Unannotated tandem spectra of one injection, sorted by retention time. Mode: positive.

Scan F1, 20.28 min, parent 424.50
      M/Z Abund (%)
-------------------
  133.090      39.8
  185.119      31.8
  239.150      80.4
  279.231      22.8
  315.251      31.9
  331.260      30.5
  357.277      55.1
  375.289      46.9
  377.338      28.9
  385.315      42.7
  387.314      31.0
  389.336      32.8
  391.315      31.8
  393.301      25.1
  401.335      33.6
  403.342      89.7
  404.335      22.7
  405.338      31.2
  407.340      28.4
  409.316      25.6
  411.327      36.6
  413.269      25.8
  413.339     100.0
  414.347      24.6
  415.277      49.1
  417.312      23.9
  419.313      35.3
  421.325      47.9

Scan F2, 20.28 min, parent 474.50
      M/Z Abund (%)
-------------------
  133.091      17.8
  283.177      39.0
  341.022      27.3
  389.343      27.5
  403.336      27.1
  405.341      23.1
  411.325      41.9
  413.341      32.6
  415.334      19.3
  421.339      17.1
  429.339      74.8
  430.339      25.3
  431.352      46.0
  432.359      20.9
  433.357      22.1
  445.121      28.1
  445.334      31.2
  447.349     100.0
  448.350      34.9
  449.362      40.0
  451.360      19.9
  461.321      33.3
  463.344      34.8
  465.359      68.6
  466.352      37.2
  467.368      29.5
  468.386      36.0
  471.340      18.2

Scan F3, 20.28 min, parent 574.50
      M/Z Abund (%)
-------------------
  147.080      30.3
  279.230      28.0
  371.225      31.2
  403.140      49.6
  517.384      28.8
  521.417      33.3
  550.383      27.2
  550.629      98.6
  551.631      39.4
  553.416      28.8
  555.360      33.6
  556.444      67.7
  557.385      43.1
  557.448      42.3
  559.343      33.0
  559.469     100.0
  560.390      33.4
  561.300      29.6
  561.398      68.8
  561.481      49.4
  562.324      48.8
  562.420      33.7
  563.345      59.5
  567.332      50.1
  569.320      39.3
  569.419      44.5
  571.339      94.8
  572.339      29.0

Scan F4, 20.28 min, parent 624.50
      M/Z Abund (%)
-------------------
  184.073      17.1
  221.082      21.2
  277.216      14.4
  355.068      60.2
  356.069      16.4
  357.068      15.5
  575.259      15.9
  587.430      14.5
  591.463      21.7
  600.465      24.3
  601.464      27.5
  605.427      22.6
  607.409      34.8
  609.469      31.5
  610.182     100.0
  611.180      66.7
  611.361      15.5
  612.178      44.3
  613.188      32.5
  614.474      28.3
  615.442      36.9
  616.170      16.4
  616.439      21.0
  617.450      24.2
  619.406      15.8
  619.475      15.8
  621.396      42.1
  622.394      16.7

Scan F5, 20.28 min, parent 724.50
      M/Z Abund (%)
-------------------
  184.072      16.9
  628.489      11.5
  654.428      22.9
  655.431      16.6
  701.381      11.3
  702.396       7.9
  702.541      10.4
  703.402      14.0
  703.533       9.0
  704.422       6.8
  705.441      13.1
  706.562       7.5
  707.340       9.0
  707.425      11.9
  709.446      63.3
  710.459      28.2
  711.321      10.7
  711.463      29.5
  712.474      14.6
  713.494     100.0
  714.497      43.7
  715.398       7.6
  715.493      28.9
  716.529      23.7
  717.539      12.0
  718.540      10.2
  721.462       7.1
  722.504      15.5

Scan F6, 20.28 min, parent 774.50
      M/Z Abund (%)
-------------------
  184.074      36.5
  672.534      27.8
  693.460      22.1
  716.550      27.3
  752.494      30.1
  753.481      77.0
  754.329      22.4
  754.482      34.3
  755.470      33.6
  758.217      59.7
  758.467      24.5
  758.566      42.9
  759.220      42.9
  759.419      21.0
  759.507      50.0
  759.996      23.9
  760.559     100.0
  761.364      21.0
  761.567      35.1
  763.551      23.9
  766.530      34.7
  767.486      26.9
  767.544      32.5
  768.336      21.2
  768.512      24.0
  769.550      26.2
  771.473      20.5
  772.230      23.9

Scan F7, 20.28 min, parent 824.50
      M/Z Abund (%)
-------------------
  184.073      56.3
  307.261      39.7
  568.526      70.6
  716.548      42.0
  760.570      50.2
  801.429      73.0
  801.570      65.9
  803.524      71.4
  804.013      38.9
  804.546      73.0
  804.627      51.6
  806.026      39.0
  806.523      42.9
  807.541      44.6
  810.535     100.0
  811.375      44.7
  811.506      68.2
  812.539      57.2
  813.524      52.0
  813.987      37.7
  814.524      82.5
  815.504      37.6
  815.643      60.9
  817.529      86.1
  820.588      52.2
  821.557      86.6
  822.596      66.7
  824.504      57.6

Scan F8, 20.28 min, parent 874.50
      M/Z Abund (%)
-------------------
  599.501      39.3
  627.523      29.7
  781.496      32.0
  851.579      32.0
  852.454      29.3
  852.534      26.8
  852.626      29.2
  853.299      26.6
  855.374      26.8
  855.548      48.3
  856.550      48.3
  857.576      26.8
  858.549      49.7
  859.512      56.2
  859.581      41.7
  861.466      28.2
  861.603      38.8
  862.479      36.4
  863.048      34.9
  864.525      29.5
  865.500      36.3
  866.522      63.3
  868.505      48.5
  868.568      25.5
  869.559     100.0
  870.061      43.1
  870.558      52.8
  871.543      29.6

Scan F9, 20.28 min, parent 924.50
      M/Z Abund (%)
-------------------
  284.330      50.5
  503.315      50.2
  505.329      44.7
  546.356      46.3
  623.512      60.2
  627.531      60.5
  676.387      52.0
  870.238      43.8
  900.569      64.6
  900.988      79.3
  901.594      59.6
  903.452      49.6
  905.606      59.6
  906.247     100.0
  906.672      80.1
  907.269      47.5
  908.287      59.7
  910.502      49.8
  913.507      50.1
  914.027      49.9
  915.590      50.0
  916.628      95.4
  918.470      45.4
  920.536      80.4
  921.515      48.0
  921.589      57.7
  922.023      58.2
  922.671      95.9

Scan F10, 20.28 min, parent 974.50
      M/Z Abund (%)
-------------------
  298.349      42.2
  487.339      82.9
  503.313      59.2
  506.353      47.9
  507.346      70.8
  525.301      60.5
  734.379      41.3
  858.261      62.5
  951.416      49.8
  951.907      43.6
  952.608      78.7
  955.436      56.1
  955.564      68.6
  956.994      43.7
  957.543      94.5
  958.135      44.0
  958.522      44.0
  959.515      56.2
  960.151      78.5
  960.552     100.0
  961.607      59.8
  965.657      68.9
  966.733      53.7
  967.605      69.0
  970.119      47.5
  970.506      60.1
  970.619      57.0
  971.622      69.1

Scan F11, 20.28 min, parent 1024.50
      M/Z Abund (%)
-------------------
  541.286      52.3
  545.310      40.6
  546.328      44.5
  551.216      40.8
  713.502      53.3
 1001.579      74.2
 1004.646      43.9
 1004.924      60.3
 1005.619      74.4
 1006.562      74.6
 1006.724      58.1
 1007.613      66.0
 1008.621      38.9
 1008.648      38.5
 1009.698      41.6
 1011.541      44.0
 1012.565      38.6
 1013.514     100.0
 1013.635      38.6
 1014.612      44.2
 1016.519      38.9
 1016.873      38.6
 1018.736      44.2
 1019.539      47.2
 1019.585      41.9
 1020.578      55.3
 1021.525      66.5
 1022.372      64.0

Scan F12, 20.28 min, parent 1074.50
      M/Z Abund (%)
-------------------
  713.502      38.2
 1050.719      46.7
 1052.586      92.9
 1053.528      43.9
 1053.604      43.9
 1054.455      40.7
 1054.545      55.4
 1054.723      46.6
 1055.527      47.1
 1056.674      40.8
 1057.456      61.6
 1058.193      40.7
 1058.824      52.4
 1059.531      46.6
 1060.606      64.4
 1060.757      46.6
 1061.592      44.2
 1063.236      52.5
 1064.597      53.0
 1064.864      70.1
 1065.541      35.3
 1066.764      52.6
 1067.635      46.9
 1068.608      35.4
 1068.680      40.9
 1068.938      35.4
 1070.984      44.3
 1071.641     100.0

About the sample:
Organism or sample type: Homo sapiens
Instrument: TripleTOF 5600+
Material: serum
Method: SWATH positive mode
Clinical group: NASH with hepatocellular carcinoma
Title: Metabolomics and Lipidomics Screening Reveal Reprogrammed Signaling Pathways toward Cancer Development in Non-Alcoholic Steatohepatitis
